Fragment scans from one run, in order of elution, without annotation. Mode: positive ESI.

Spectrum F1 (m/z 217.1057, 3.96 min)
156.891 8,
157.103 7,
162.137 12,
171.218 5,
176.124 8,
198.185 20,
217.103 100

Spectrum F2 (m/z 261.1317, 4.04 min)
156.889 10,
205.090 11,
261.131 100

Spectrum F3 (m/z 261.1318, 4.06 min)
195.966 6,
221.161 11,
229.256 11,
236.876 3,
244.102 3,
261.131 100

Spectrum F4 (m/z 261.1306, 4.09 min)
119.043 4,
126.968 8,
188.070 6,
239.204 8,
261.132 100

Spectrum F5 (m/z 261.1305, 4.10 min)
101.063 12,
161.055 8,
217.059 11,
230.201 18,
256.165 14,
261.130 100

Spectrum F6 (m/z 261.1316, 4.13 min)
151.080 9,
187.108 7,
190.968 4,
198.180 10,
234.202 8,
236.899 8,
259.108 7,
261.132 100

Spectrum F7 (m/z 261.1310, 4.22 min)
159.076 10,
200.863 8,
232.204 19,
232.290 4,
238.912 10,
243.213 11,
261.131 100

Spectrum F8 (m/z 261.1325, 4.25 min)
87.045 11,
147.116 11,
261.130 100

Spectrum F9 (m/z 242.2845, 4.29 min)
98.094 7,
133.004 14,
242.287 100

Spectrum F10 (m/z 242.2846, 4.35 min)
107.087 8,
242.283 100

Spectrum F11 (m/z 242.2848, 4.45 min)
178.988 14,
181.186 10,
205.002 10,
242.286 100

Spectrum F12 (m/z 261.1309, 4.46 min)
95.088 10,
178.138 13,
202.118 7,
259.126 9,
261.129 100

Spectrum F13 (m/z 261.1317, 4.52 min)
115.968 9,
117.959 12,
140.098 10,
140.129 3,
160.984 10,
229.146 10,
237.032 6,
259.117 7,
261.132 100

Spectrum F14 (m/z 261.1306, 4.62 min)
99.979 9,
138.101 9,
238.910 8,
259.136 9,
261.130 100

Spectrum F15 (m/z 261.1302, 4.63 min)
187.070 12,
259.117 10,
261.131 100

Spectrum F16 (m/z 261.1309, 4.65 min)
121.106 11,
162.077 8,
196.109 8,
259.112 9,
261.131 100

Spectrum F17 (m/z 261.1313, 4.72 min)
80.948 8,
105.071 6,
131.976 8,
149.013 8,
182.156 5,
249.895 10,
254.961 9,
261.130 100

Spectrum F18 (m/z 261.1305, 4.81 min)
80.947 10,
241.274 6,
245.181 6,
256.893 9,
259.115 6,
261.132 100

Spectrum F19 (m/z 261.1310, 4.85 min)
107.074 13,
109.068 5,
204.882 10,
238.875 9,
261.129 100

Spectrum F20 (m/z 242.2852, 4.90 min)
85.103 12,
242.285 100

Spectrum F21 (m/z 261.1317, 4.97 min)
100.078 5,
174.898 4,
198.184 5,
200.200 8,
259.113 5,
261.131 100

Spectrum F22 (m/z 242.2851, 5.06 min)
85.102 11,
89.058 9,
166.118 6,
242.286 100

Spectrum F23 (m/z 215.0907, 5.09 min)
85.065 7,
215.089 100

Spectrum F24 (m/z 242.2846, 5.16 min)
85.101 11,
97.098 6,
242.286 100

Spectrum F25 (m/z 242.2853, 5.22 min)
85.101 12,
86.105 5,
145.190 7,
196.014 6,
230.934 5,
242.287 100

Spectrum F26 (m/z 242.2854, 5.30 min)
85.105 10,
100.115 5,
160.918 5,
162.900 3,
242.286 100

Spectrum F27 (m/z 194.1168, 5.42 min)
89.058 16,
135.041 21,
194.121 100

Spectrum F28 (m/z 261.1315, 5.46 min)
144.924 12,
261.131 100

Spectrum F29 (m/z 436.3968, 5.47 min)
82.944 4,
120.080 4,
151.019 3,
158.094 3,
162.093 4,
202.153 4,
228.072 4,
268.197 2,
282.227 7,
283.217 3,
295.978 2,
308.232 18,
309.244 3,
312.115 2,
333.876 3,
350.306 3,
365.084 4,
369.766 4,
377.229 2,
378.311 3,
389.348 4,
434.303 3,
436.395 100

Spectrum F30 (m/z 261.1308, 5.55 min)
136.076 9,
208.115 7,
261.133 100

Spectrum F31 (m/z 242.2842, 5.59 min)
85.099 5,
107.082 3,
167.925 4,
181.160 4,
242.287 100

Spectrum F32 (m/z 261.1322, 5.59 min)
101.057 8,
208.882 7,
259.113 7,
261.133 100

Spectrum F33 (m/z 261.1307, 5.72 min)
187.148 6,
189.923 6,
261.131 100

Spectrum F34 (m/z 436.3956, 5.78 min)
116.996 3,
119.076 3,
121.091 3,
133.084 2,
158.097 3,
160.114 3,
171.101 3,
179.216 2,
194.113 2,
195.100 2,
240.156 2,
282.221 2,
308.238 11,
309.239 5,
322.259 3,
339.175 3,
349.238 3,
350.286 2,
377.173 4,
378.303 4,
381.163 2,
393.297 2,
404.196 2,
423.911 2,
432.215 3,
434.199 3,
434.358 4,
436.394 100

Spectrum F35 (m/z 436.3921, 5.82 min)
98.985 12,
144.079 2,
153.133 3,
160.114 3,
187.102 4,
253.187 3,
257.159 4,
280.216 3,
282.220 7,
297.102 2,
306.218 3,
308.235 12,
315.191 3,
350.289 3,
377.210 4,
379.197 2,
433.433 2,
434.429 5,
436.393 100

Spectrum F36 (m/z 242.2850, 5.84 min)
80.946 10,
242.287 100

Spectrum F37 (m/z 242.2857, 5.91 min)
105.069 9,
242.285 100

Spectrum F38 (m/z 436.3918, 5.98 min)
98.984 6,
121.099 4,
123.117 4,
150.142 6,
197.098 2,
213.013 3,
226.163 2,
228.167 3,
240.170 2,
286.126 4,
294.224 2,
308.235 9,
309.911 3,
313.918 2,
326.125 3,
346.217 2,
350.289 6,
356.081 3,
357.319 4,
362.242 3,
381.168 3,
422.394 4,
434.430 9,
436.392 100

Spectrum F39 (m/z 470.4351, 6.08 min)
84.080 59,
123.118 9,
133.085 8,
135.121 21,
160.024 6,
191.140 8,
213.110 6,
226.170 12,
231.937 7,
245.234 8,
283.268 12,
348.271 8,
353.157 8,
385.219 7,
411.184 10,
428.389 5,
451.049 8,
453.424 12,
463.691 5,
467.438 8,
468.273 3,
468.383 7,
470.437 100

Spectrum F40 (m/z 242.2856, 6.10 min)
181.081 8,
242.284 100

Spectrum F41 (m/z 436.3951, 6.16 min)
85.099 3,
98.984 6,
125.138 1,
145.104 2,
162.092 2,
168.078 4,
191.833 2,
282.221 4,
283.220 5,
308.238 10,
309.239 4,
310.250 2,
314.266 3,
317.028 3,
321.150 3,
327.143 3,
337.284 2,
350.285 2,
388.852 3,
406.758 3,
433.388 3,
433.428 6,
434.257 2,
434.431 3,
436.394 100

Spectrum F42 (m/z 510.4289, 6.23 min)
119.071 7,
133.092 10,
135.120 13,
135.996 6,
142.027 47,
147.116 7,
148.077 5,
158.098 5,
200.108 6,
218.152 6,
243.217 5,
288.268 5,
331.262 6,
337.226 5,
369.277 5,
369.357 28,
371.090 5,
378.286 6,
452.421 5,
463.415 16,
464.387 5,
464.425 8,
490.413 6,
492.418 70,
493.427 27,
493.900 9,
508.413 18,
510.432 100

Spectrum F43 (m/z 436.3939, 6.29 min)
98.984 18,
116.994 2,
121.095 3,
134.098 2,
146.097 1,
173.079 1,
185.981 1,
199.171 2,
212.141 2,
217.157 2,
233.213 2,
275.768 2,
280.223 2,
282.225 1,
283.221 6,
285.268 1,
295.758 3,
306.225 2,
308.241 2,
309.239 3,
315.906 3,
319.186 2,
342.151 2,
372.182 2,
377.217 2,
401.039 1,
434.806 2,
436.395 100

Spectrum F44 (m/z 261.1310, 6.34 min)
99.469 10,
261.131 100

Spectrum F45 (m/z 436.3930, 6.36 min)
98.984 11,
120.081 3,
146.093 3,
147.104 3,
147.911 2,
163.111 3,
169.090 4,
185.111 3,
187.155 4,
212.145 2,
252.177 2,
256.978 3,
268.202 5,
282.222 4,
287.291 3,
308.237 27,
309.241 4,
379.213 3,
401.329 3,
427.079 1,
427.177 2,
428.780 2,
433.429 2,
434.414 5,
434.444 4,
436.393 100

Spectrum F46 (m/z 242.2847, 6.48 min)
85.102 13,
242.285 100

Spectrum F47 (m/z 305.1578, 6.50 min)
109.102 20,
123.085 19,
199.179 25,
245.106 21,
303.149 21,
303.288 12,
305.161 100

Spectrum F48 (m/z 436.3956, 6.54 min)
98.986 23,
131.084 3,
158.097 7,
166.089 6,
235.139 5,
240.176 3,
282.223 10,
283.238 4,
284.263 2,
294.227 4,
297.084 3,
307.216 5,
308.247 4,
309.232 1,
310.037 4,
378.311 4,
391.230 5,
393.332 3,
394.287 3,
410.310 3,
433.356 2,
433.427 3,
434.291 5,
434.387 2,
434.430 2,
436.395 100

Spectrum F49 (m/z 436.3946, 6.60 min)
98.985 29,
119.083 3,
133.086 3,
146.102 5,
161.095 3,
163.130 3,
169.077 2,
173.116 5,
207.211 4,
227.103 3,
254.193 4,
265.188 5,
268.206 3,
277.139 2,
282.224 11,
284.256 3,
287.861 3,
294.217 3,
308.203 2,
308.242 8,
310.240 3,
350.285 6,
378.294 3,
393.290 8,
395.176 2,
433.421 5,
434.436 3,
436.394 100

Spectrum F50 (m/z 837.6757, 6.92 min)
120.081 1,
133.085 1,
137.062 1,
158.104 1,
175.113 1,
231.864 1,
249.169 1,
283.812 2,
299.257 1,
301.072 1,
311.293 8,
312.300 4,
317.226 2,
319.054 1,
324.805 1,
428.280 1,
442.285 1,
470.440 1,
525.338 1,
553.412 3,
581.341 1,
595.834 1,
743.190 1,
780.471 1,
834.158 1,
835.592 3,
836.099 1,
837.681 100

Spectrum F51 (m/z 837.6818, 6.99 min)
99.086 1,
105.072 1,
117.094 1,
121.105 1,
175.133 1,
191.038 1,
212.996 1,
231.082 1,
311.284 1,
312.298 4,
313.297 1,
364.324 1,
377.281 1,
393.692 1,
396.170 1,
399.163 1,
420.292 1,
425.312 1,
460.284 1,
531.353 1,
553.435 1,
598.441 1,
834.715 3,
835.187 1,
835.566 3,
835.629 1,
836.075 1,
837.678 100

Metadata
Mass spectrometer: maXis
Study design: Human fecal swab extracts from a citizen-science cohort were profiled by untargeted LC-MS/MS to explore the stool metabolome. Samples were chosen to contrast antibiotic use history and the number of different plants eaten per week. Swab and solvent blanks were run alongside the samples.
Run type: blank
Data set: AMG 500 09202016
